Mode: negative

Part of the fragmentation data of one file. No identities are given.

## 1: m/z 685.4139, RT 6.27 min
- major: 61.988

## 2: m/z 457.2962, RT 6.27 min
- major: 457.296

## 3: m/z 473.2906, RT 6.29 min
- major: 473.291

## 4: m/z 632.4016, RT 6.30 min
- major: 632.403
- minor: 59.013,71.014,89.024,101.024,113.025,253.254

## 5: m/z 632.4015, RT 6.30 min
- major: 632.403
- minor: 59.014,71.014,89.024,101.024,253.253

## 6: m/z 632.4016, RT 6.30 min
- major: 632.402
- minor: 59.013,71.014,83.050,89.024,101.024,253.254

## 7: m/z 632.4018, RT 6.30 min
- major: 632.402
- minor: 473.291,474.294

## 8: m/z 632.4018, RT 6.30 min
- major: 632.403
- minor: 59.014,71.014,89.024,253.254

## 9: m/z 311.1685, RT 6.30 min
- major: 311.169
- moderate: 309.174

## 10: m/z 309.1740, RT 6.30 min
- major: 96.960,309.174

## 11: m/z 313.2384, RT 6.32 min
- major: 313.238

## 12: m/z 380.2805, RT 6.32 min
- major: 126.020,380.281
